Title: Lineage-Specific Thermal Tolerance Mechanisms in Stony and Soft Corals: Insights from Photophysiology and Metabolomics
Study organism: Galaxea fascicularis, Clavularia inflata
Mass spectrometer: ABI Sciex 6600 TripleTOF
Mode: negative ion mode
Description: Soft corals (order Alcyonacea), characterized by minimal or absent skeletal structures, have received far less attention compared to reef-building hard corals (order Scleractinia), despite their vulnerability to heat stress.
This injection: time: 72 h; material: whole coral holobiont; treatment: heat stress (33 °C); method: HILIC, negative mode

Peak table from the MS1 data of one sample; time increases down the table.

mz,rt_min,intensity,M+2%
406.039,2.72,1.9e3,-
983.507,2.73,1.6e4,63
553.515,2.73,1.2e4,-
665.181,2.73,8.6e3,-
246.137,2.73,4.5e3,-
467.246,2.73,4.2e3,-
754.188,2.73,3.3e3,-
673.244,2.73,1.8e3,-
714.438,2.73,1.8e3,-
575.249,2.74,8.4e3,-
786.177,2.74,7.9e3,-
756.188,2.74,2.2e3,-
802.555,2.75,3.1e4,-
553.264,2.75,2.1e4,-
303.137,2.75,1.4e4,-
882.594,2.75,8.8e3,22
622.438,2.75,5.0e3,-
987.525,2.75,3.3e3,-
669.182,2.75,2.6e3,-
369.143,2.76,4.6e3,-
454.080,2.76,3.9e3,-
833.597,2.76,3.8e3,-
1149.600,2.76,2.3e3,-
987.512,2.76,1.9e3,-
646.144,2.77,2.6e4,-
647.137,2.77,2.5e4,14
676.136,2.77,8.7e3,-
197.092,2.77,3.7e3,-
393.110,2.77,3.5e3,-
692.130,2.77,2.8e3,79
961.519,2.77,2.4e3,-
971.525,2.77,2.3e3,-
339.117,2.77,2.2e3,-
236.092,2.78,8.0e3,-
804.569,2.78,7.2e3,-
197.958,2.78,3.9e3,-
325.086,2.78,3.1e3,-
621.168,2.78,2.7e3,-
637.157,2.78,2.6e3,-
767.394,2.78,2.1e3,-
405.050,2.78,2.0e3,-
673.132,2.79,2.9e4,-
398.195,2.79,1.1e4,-
376.133,2.79,6.3e3,-
321.093,2.79,6.2e3,-
133.886,2.79,3.9e3,-
623.171,2.79,3.8e3,-
716.172,2.79,2.8e3,78
1150.604,2.79,2.1e3,-
1002.506,2.79,1.9e3,-
622.179,2.79,1.8e3,-
199.953,2.79,1.7e3,-
1064.715,2.79,1.7e3,-
585.196,2.79,1.7e3,-
582.129,2.80,9.0e3,15
788.178,2.80,4.9e3,-
787.181,2.80,4.3e3,-
682.212,2.80,3.4e3,-
434.301,2.80,2.8e3,-
683.213,2.80,2.5e3,-
774.525,2.80,2.5e3,-
758.183,2.80,2.0e3,-
152.936,2.80,2.0e3,-
453.328,2.80,1.9e3,-
702.455,2.81,1.7e4,-
628.418,2.81,1.1e4,-
774.332,2.81,4.7e3,44
736.369,2.81,4.7e3,102
788.309,2.81,4.6e3,104
772.333,2.81,3.8e3,-
714.392,2.81,3.3e3,-
294.134,2.81,2.3e3,-
792.303,2.81,2.0e3,-
154.933,2.81,2.0e3,-
997.490,2.81,1.8e3,-
848.264,2.81,1.7e3,-
639.242,2.83,7.1e3,-
414.189,2.83,3.1e3,-
323.185,2.83,2.1e3,-
689.128,2.83,2.1e3,-
676.395,2.83,1.9e3,-
466.091,2.84,1.1e4,-
441.305,2.84,4.4e3,-
462.987,2.84,2.6e3,-
409.983,2.84,2.5e3,51
704.516,2.84,1.7e3,-
992.557,2.85,3.0e4,33
698.520,2.85,1.2e4,17
260.077,2.85,2.1e3,-
440.180,2.86,3.1e3,-
242.066,2.86,2.9e3,-
181.061,2.86,2.0e3,-
555.137,2.86,1.9e3,-
755.485,2.87,8.8e3,53
605.200,2.87,3.6e3,-
325.103,2.87,1.9e3,-
505.337,2.89,1.8e4,-
196.060,2.89,8.3e3,-
437.205,2.89,6.3e3,-
601.255,2.89,2.7e3,-
764.188,2.89,2.5e3,-
498.136,2.89,2.5e3,-
447.258,2.89,2.2e3,-
342.238,2.89,1.9e3,-
738.422,2.90,1.6e4,49
1017.493,2.90,1.4e4,59
359.126,2.90,1.1e4,-
393.111,2.90,9.2e3,-
280.118,2.90,6.7e3,-
683.196,2.90,6.0e3,31
459.262,2.90,4.9e3,-
766.188,2.90,4.2e3,69
528.340,2.90,3.7e3,-
712.401,2.90,3.7e3,-
478.310,2.90,3.6e3,-
712.236,2.90,3.6e3,-
640.260,2.90,3.1e3,79
319.003,2.90,3.1e3,-
676.145,2.90,2.8e3,-
672.264,2.90,2.4e3,-
531.302,2.90,2.4e3,-
401.121,2.90,2.2e3,-
873.395,2.90,2.1e3,-
943.492,2.90,1.8e3,-
697.245,2.90,1.7e3,-
706.233,2.91,2.2e4,-
742.454,2.91,2.1e4,44
429.293,2.91,2.0e4,-
374.172,2.91,8.3e3,-
710.391,2.91,4.5e3,-
503.321,2.91,4.2e3,-
397.121,2.91,2.8e3,-
595.242,2.91,2.7e3,-
708.230,2.92,2.7e4,37
654.290,2.92,2.5e4,70
266.102,2.92,1.4e4,-
716.435,2.92,9.1e3,-
670.265,2.92,3.3e3,-
195.975,2.92,2.9e3,-
624.359,2.92,2.6e3,-
303.978,2.92,1.8e3,-
606.326,2.93,2.3e4,35
327.231,2.93,1.3e4,-
717.442,2.93,8.1e3,-
1193.675,2.93,6.1e3,106
718.316,2.93,5.3e3,-
636.309,2.93,4.6e3,-
765.428,2.93,4.2e3,-
328.230,2.93,3.8e3,-
301.981,2.93,3.5e3,-
333.206,2.93,3.4e3,-
618.379,2.93,2.4e3,-
544.604,2.93,2.2e3,-
542.334,2.94,2.9e4,-
544.343,2.94,2.7e4,-
594.434,2.94,2.3e4,-
501.282,2.94,2.0e4,-
361.174,2.94,9.2e3,-
707.235,2.94,7.7e3,-
258.061,2.94,7.5e3,-
214.071,2.94,6.5e3,-
138.055,2.94,5.6e3,-
316.165,2.94,4.8e3,-
611.243,2.94,4.5e3,-
1131.679,2.94,4.3e3,-
537.262,2.94,4.1e3,-
457.256,2.94,3.5e3,-
674.500,2.94,2.7e3,-
642.425,2.94,2.1e3,-
600.226,2.94,2.0e3,-
1025.673,2.95,3.3e4,-
477.305,2.95,2.8e4,-
325.200,2.95,2.5e4,-
243.171,2.95,1.6e4,-
508.235,2.95,6.2e3,-
540.318,2.95,5.0e3,-
217.028,2.95,4.8e3,-
409.218,2.95,4.4e3,-
516.074,2.95,4.0e3,-
322.093,2.95,2.4e3,-
655.477,2.96,3.3e4,-
531.306,2.96,3.0e4,-
427.289,2.96,1.4e4,-
941.606,2.96,9.0e3,-
609.167,2.96,8.3e3,-
354.165,2.96,7.4e3,-
381.188,2.96,6.8e3,-
871.562,2.96,6.1e3,-
655.401,2.96,5.6e3,-
222.075,2.96,5.4e3,-
691.176,2.96,4.8e3,-
582.328,2.96,2.9e3,-
613.238,2.96,2.3e3,-
847.377,2.96,2.3e3,-
625.224,2.96,2.0e3,-
568.502,2.96,1.7e3,-
909.543,2.97,3.2e4,-
669.491,2.97,2.2e4,-
715.448,2.97,8.3e3,-
843.534,2.97,5.7e3,-
960.473,2.97,5.6e3,-
1023.659,2.97,4.2e3,-
907.525,2.97,3.2e3,-
148.006,2.97,2.8e3,-
870.552,2.97,2.2e3,-
520.324,2.98,3.3e4,-
1007.492,2.98,1.1e4,102
576.282,2.98,8.8e3,-
666.240,2.98,5.7e3,-
769.392,2.98,5.2e3,-
997.645,2.98,4.4e3,-
841.517,2.98,3.6e3,-
580.310,2.98,3.4e3,-
768.400,2.98,3.4e3,-
1005.481,2.98,3.2e3,-
680.216,2.98,2.9e3,-
516.312,2.99,3.1e4,26
881.512,2.99,8.8e3,-
534.269,2.99,6.1e3,-
277.118,2.99,5.9e3,-
614.389,2.99,5.7e3,-
200.038,2.99,5.2e3,-
661.511,2.99,4.4e3,-
643.477,2.99,4.2e3,-
664.243,2.99,3.9e3,-
1181.765,2.99,3.7e3,-
329.123,2.99,3.5e3,-
551.349,2.99,1.9e3,-
957.471,3.00,3.3e4,51
528.305,3.00,2.8e4,-
577.296,3.00,2.8e4,-
885.544,3.00,2.7e4,23
574.210,3.00,2.7e4,60
223.071,3.00,2.2e4,-
532.296,3.00,1.7e4,-
562.228,3.00,1.6e4,-
546.178,3.00,1.6e4,-
883.529,3.00,1.5e4,-
1025.517,3.00,1.4e4,-
381.040,3.00,1.3e4,-
855.498,3.00,1.2e4,-
538.347,3.00,1.2e4,-
355.174,3.00,1.2e4,-
258.919,3.00,1.1e4,-
548.176,3.00,1.1e4,-
462.837,3.00,9.5e3,-
359.126,3.00,9.2e3,-
675.145,3.00,9.1e3,-
999.660,3.00,9.0e3,-
503.281,3.00,8.6e3,-
512.201,3.00,8.6e3,-
474.340,3.00,8.4e3,-
405.094,3.00,7.0e3,-
989.574,3.00,6.5e3,-
988.574,3.00,6.4e3,-
971.628,3.00,6.1e3,-
857.511,3.00,5.1e3,-
339.143,3.00,5.1e3,-
677.142,3.00,5.0e3,-
557.312,3.00,5.0e3,-
371.093,3.00,4.9e3,-
475.259,3.00,4.2e3,-
312.907,3.00,4.2e3,-
943.634,3.00,4.0e3,-
395.104,3.00,3.6e3,-
1028.525,3.00,3.1e3,-
397.183,3.00,2.7e3,-
476.308,3.00,2.7e3,-
400.190,3.00,2.4e3,-
445.245,3.00,2.2e3,-
383.202,3.00,2.2e3,-
266.149,3.00,1.9e3,-
612.376,3.00,1.9e3,-
927.614,3.01,2.9e4,-
1045.514,3.01,2.9e4,87
1018.489,3.01,2.7e4,-
522.266,3.01,2.4e4,39
586.359,3.01,2.2e4,34
404.183,3.01,2.2e4,-
1055.462,3.01,1.9e4,-
991.462,3.01,1.7e4,-
494.235,3.01,1.7e4,43
556.218,3.01,1.7e4,-
369.225,3.01,1.6e4,-
975.495,3.01,1.6e4,-
959.539,3.01,1.5e4,65
1083.490,3.01,1.4e4,-
1043.502,3.01,1.4e4,-
283.091,3.01,1.3e4,-
1054.463,3.01,1.1e4,-
1015.478,3.01,1.0e4,-
246.136,3.01,9.9e3,-
1049.518,3.01,9.9e3,-
405.195,3.01,9.8e3,-
239.092,3.01,8.9e3,-
364.137,3.01,8.7e3,-
173.011,3.01,7.1e3,-
251.091,3.01,7.0e3,-
629.461,3.01,6.6e3,-
192.958,3.01,6.6e3,-
999.504,3.01,6.5e3,-
176.980,3.01,5.7e3,-
1033.479,3.01,5.5e3,-
609.226,3.01,4.4e3,-
953.668,3.01,4.4e3,-
1094.781,3.01,4.0e3,-
136.891,3.01,3.9e3,-
397.255,3.01,3.3e3,-
433.242,3.01,3.3e3,-
1055.728,3.01,3.0e3,-
248.133,3.01,2.8e3,-
178.978,3.01,2.5e3,-
282.111,3.01,2.4e3,-
525.219,3.01,2.1e3,-
899.585,3.02,3.4e4,-
500.274,3.02,2.1e4,-
987.673,3.02,1.6e4,-
989.459,3.02,1.4e4,-
134.893,3.02,1.3e4,-
226.995,3.02,8.9e3,-
622.298,3.02,8.8e3,-
454.161,3.02,7.3e3,-
772.305,3.02,5.8e3,-
824.575,3.02,4.7e3,-
973.643,3.02,4.4e3,-
157.908,3.02,4.4e3,-
191.019,3.02,3.4e3,-
460.828,3.02,3.1e3,-
774.303,3.02,2.5e3,-
822.559,3.02,2.4e3,-
453.268,3.03,2.2e4,-
460.280,3.03,1.8e4,-
630.372,3.03,1.4e4,-
255.232,3.03,1.2e4,-
457.263,3.03,8.5e3,-
985.656,3.03,7.6e3,-
576.325,3.03,7.0e3,-
134.046,3.03,6.7e3,-
957.625,3.03,5.3e3,-
707.293,3.03,5.0e3,-
536.366,3.03,4.8e3,-
123.901,3.03,1.8e3,-
838.554,3.05,3.0e4,14
574.314,3.05,1.8e4,-
759.322,3.05,1.6e4,-
252.063,3.05,1.2e4,-
552.314,3.05,1.2e4,-
917.618,3.05,8.7e3,-
534.249,3.05,8.3e3,-
836.537,3.05,6.1e3,-
570.225,3.05,5.6e3,-
458.263,3.05,4.8e3,-
660.281,3.05,3.9e3,-
554.248,3.05,3.6e3,-
226.012,3.05,3.2e3,-
132.867,3.05,1.9e3,-
214.107,3.05,1.8e3,-
931.609,3.06,2.0e4,-
434.895,3.06,1.7e4,-
895.547,3.06,1.3e4,-
946.639,3.06,1.1e4,-
581.361,3.06,1.1e4,-
521.257,3.06,8.5e3,-
955.558,3.06,7.2e3,-
676.260,3.06,7.1e3,-
973.682,3.06,6.3e3,-
740.361,3.06,6.2e3,-
971.532,3.06,6.1e3,-
498.257,3.06,6.0e3,-
273.156,3.06,3.5e3,-
360.157,3.06,3.5e3,-
447.257,3.06,3.1e3,-
606.372,3.06,2.7e3,-
186.076,3.06,2.2e3,-
139.985,3.07,6.2e3,-
580.520,3.07,2.9e3,-
309.132,3.07,2.5e3,-
213.024,3.08,2.7e4,-
225.025,3.08,9.4e3,-
241.003,3.08,6.9e3,-
565.357,3.08,2.8e3,-
396.163,3.08,1.7e3,-
724.383,3.09,1.5e4,-
945.665,3.09,1.4e4,-
434.263,3.09,8.5e3,-
600.324,3.09,8.2e3,-
592.360,3.09,7.6e3,-
367.210,3.09,7.0e3,-
664.371,3.09,5.2e3,-
355.034,3.09,2.5e3,-
522.353,3.09,2.4e3,-
463.224,3.09,1.8e3,-
655.512,3.10,2.4e4,-
687.501,3.10,1.3e4,-
574.327,3.10,1.1e4,-
652.364,3.10,8.9e3,-
507.349,3.10,8.3e3,-
1091.751,3.10,8.3e3,-
552.359,3.10,8.1e3,-
399.258,3.10,7.0e3,-
